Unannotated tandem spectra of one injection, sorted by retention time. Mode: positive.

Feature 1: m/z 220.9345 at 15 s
90.9767=999|104.9925=828|80.9481=627|203.0532=595|177.0612=418|82.9451=347|178.0644=182|191.0403=182|134.0188=169|159.0508=139|160.0546=116|87.9771=73|62.9824=67|92.9808=49|131.1051=38|131.8543=37|55.9719=29

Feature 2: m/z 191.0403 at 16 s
191.0405=999|173.0299=193|62.9821=33

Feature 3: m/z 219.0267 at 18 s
159.0507=999|82.9451=893|177.0611=452|90.9768=277|62.9821=169|85.0288=112|98.9755=91|86.9934=81|116.9861=59|202.0567=51|98.9193=46|90.0552=39|80.9482=37|215.2570=35|152.9209=30|215.8019=28|193.8589=28|134.8484=27

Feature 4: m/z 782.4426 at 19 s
80.9481=999|256.8209=513|82.9451=365|198.8624=335|196.8651=317|254.8242=293|258.8178=195|200.8600=129|138.9068=89|432.6942=86|314.7787=74|430.6943=63|140.9036=63|316.7758=53|374.7369=47|367.2470=43|250.2737=35|315.7729=34

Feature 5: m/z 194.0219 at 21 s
194.0225=999|135.0440=635|58.0657=146|134.0185=59|61.9913=54|100.0688=53

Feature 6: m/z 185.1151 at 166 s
185.1151=999|84.9598=540|162.0075=98|102.9708=71|98.9971=58|120.9804=57|112.9571=52|51.0722=50|71.0540=49

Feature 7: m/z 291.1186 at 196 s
291.1180=999|233.0773=178|251.0871=159|223.0561=144|215.0671=60|163.8629=58|223.0927=56|239.0857=52|144.9870=48|82.9135=45|57.9270=39

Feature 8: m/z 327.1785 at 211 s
327.1781=999|262.9290=125|280.9396=103|322.8294=49

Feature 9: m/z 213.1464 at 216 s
213.1461=999|84.9598=254|88.0755=88|102.9703=48|191.1971=41|72.9789=40|60.0480=35

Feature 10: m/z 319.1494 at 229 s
319.1496=999|251.0877=155|233.0765=101|215.0659=55|206.9296=27|224.9403=26|223.0914=21|249.0920=19|275.7057=13|110.0562=13|91.9275=12|69.0577=12

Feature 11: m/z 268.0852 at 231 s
245.0700=999|263.0805=538|227.0594=379|209.0491=52|189.0440=46|171.0336=40|263.1091=29|201.0429=22

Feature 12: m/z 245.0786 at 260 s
245.0787=999|198.9407=126|180.9303=65|79.9431=46|79.9546=45

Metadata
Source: Homo sapiens
Mass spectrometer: Q Exactive
Clinical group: rheumatoid arthritis
Time: day 0 of diet
Treatment: Rox diet
Material: blood serum
Data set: Pilot Data - Human Rheumatoid arthritis
